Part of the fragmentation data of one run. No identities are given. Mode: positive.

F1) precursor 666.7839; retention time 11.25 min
peak_mz = [666.7814, 117.9594, 663.4618, 664.4775, 115.9639, 648.4396, 119.9531];
y = [999, 117, 107, 89, 86, 70, 56];

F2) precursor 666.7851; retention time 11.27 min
peak_mz = [666.7838, 663.4774, 648.1058, 663.4344, 117.9581];
y = [999, 71, 51, 50, 45];

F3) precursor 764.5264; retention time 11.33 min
peak_mz = [764.5256, 117.9585, 447.2979];
y = [999, 8, 7];

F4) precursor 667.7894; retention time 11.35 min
peak_mz = [667.7884, 438.2875];
y = [999, 6];

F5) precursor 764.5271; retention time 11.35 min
peak_mz = [764.5249, 667.4681, 438.2838, 115.9639, 337.1072, 447.2901, 667.7767, 117.9615, 612.9144, 380.2483];
y = [999, 13, 13, 12, 10, 8, 8, 8, 8, 8];

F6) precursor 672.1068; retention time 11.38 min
peak_mz = [668.4585, 668.7916, 669.1269, 668.1232, 672.1101, 669.4579, 559.5211, 129.9881, 337.0992, 670.1235];
y = [999, 894, 419, 270, 122, 79, 55, 42, 39, 39];

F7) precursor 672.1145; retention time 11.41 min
peak_mz = [668.7922, 668.4604, 669.1249, 669.4626, 668.1199, 672.1087, 667.7875, 609.3398];
y = [999, 887, 372, 131, 129, 59, 44, 38];

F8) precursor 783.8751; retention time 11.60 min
peak_mz = [783.8739, 781.1893, 764.1913, 764.5366, 782.1819, 216.9243, 765.1906, 129.9855, 80.9486, 365.1387];
y = [999, 136, 124, 116, 106, 70, 63, 60, 55, 53];

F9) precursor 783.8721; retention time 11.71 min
peak_mz = [783.8731, 781.1911, 226.9531, 764.5311, 686.8172, 197.9758];
y = [999, 54, 53, 39, 30, 21];

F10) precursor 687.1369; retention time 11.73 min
peak_mz = [687.1362, 685.4351];
y = [999, 14];

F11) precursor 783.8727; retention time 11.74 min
peak_mz = [783.8734, 216.9227, 226.9490, 782.1862, 686.7968, 781.1938, 764.8636, 578.9982, 687.1364, 764.1802];
y = [999, 92, 79, 62, 55, 28, 26, 23, 23, 22];

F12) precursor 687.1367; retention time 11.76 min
peak_mz = [687.1359, 685.4417];
y = [999, 16];

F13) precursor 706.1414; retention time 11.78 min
peak_mz = [687.1375, 686.8024, 687.4722, 706.1447, 687.8054, 226.9511, 688.1315, 129.9869, 265.9668, 216.9193];
y = [999, 754, 432, 329, 213, 143, 134, 68, 66, 54];

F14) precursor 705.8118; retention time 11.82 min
peak_mz = [687.1371, 705.8133, 686.8024, 687.4679, 687.8021, 226.9516, 365.1363, 158.9652, 265.9590, 129.9876];
y = [999, 929, 911, 695, 271, 174, 128, 107, 79, 75];

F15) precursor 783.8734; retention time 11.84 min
peak_mz = [783.8735, 226.9520, 781.1906, 158.9644, 496.8329, 496.3275, 216.9227, 782.1979, 777.2668];
y = [999, 45, 25, 20, 17, 14, 14, 13, 11];

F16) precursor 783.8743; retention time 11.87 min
peak_mz = [783.8733, 781.1829, 687.1383, 686.8069, 226.9539, 129.9870, 216.9167, 687.4650, 158.9634];
y = [999, 25, 20, 15, 14, 13, 11, 11, 10];

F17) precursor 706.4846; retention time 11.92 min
peak_mz = [706.4834, 686.8000, 687.1365, 365.1391, 226.9541, 687.4683, 687.8036, 158.9639, 216.9214, 115.0754];
y = [999, 104, 98, 50, 46, 35, 26, 21, 17, 14];

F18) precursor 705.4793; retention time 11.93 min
peak_mz = [705.4796, 686.8007, 687.1417, 687.4680, 226.9522, 365.1334, 158.9628, 265.9650, 216.9226, 90.9750];
y = [999, 451, 402, 223, 199, 180, 124, 113, 102, 76];

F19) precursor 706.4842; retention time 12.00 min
peak_mz = [706.4835, 226.9520, 687.1393, 686.8001, 216.9221, 158.9650, 365.1404, 80.9468, 129.9852, 686.5663];
y = [999, 19, 14, 12, 10, 8, 7, 6, 6, 5];

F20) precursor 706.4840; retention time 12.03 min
peak_mz = [706.4842, 226.9489, 216.9192, 80.9491, 583.3948];
y = [999, 13, 9, 7, 5];

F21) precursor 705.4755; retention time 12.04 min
peak_mz = [705.4786, 216.9243, 158.9634, 226.9487, 447.2894, 669.9472, 702.6398, 496.3528, 87.0456];
y = [999, 574, 337, 271, 220, 194, 189, 178, 172];

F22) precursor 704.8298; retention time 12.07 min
peak_mz = [216.9223, 226.9506, 208.8888, 90.9742];
y = [999, 772, 468, 411];

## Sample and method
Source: Homo sapiens
Mass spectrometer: maXis
Preparation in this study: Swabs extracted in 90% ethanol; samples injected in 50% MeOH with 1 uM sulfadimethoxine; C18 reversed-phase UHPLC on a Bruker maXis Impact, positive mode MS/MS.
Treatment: after probiotic supplement
Clinical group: pregnant
Material: rectal swab
Method: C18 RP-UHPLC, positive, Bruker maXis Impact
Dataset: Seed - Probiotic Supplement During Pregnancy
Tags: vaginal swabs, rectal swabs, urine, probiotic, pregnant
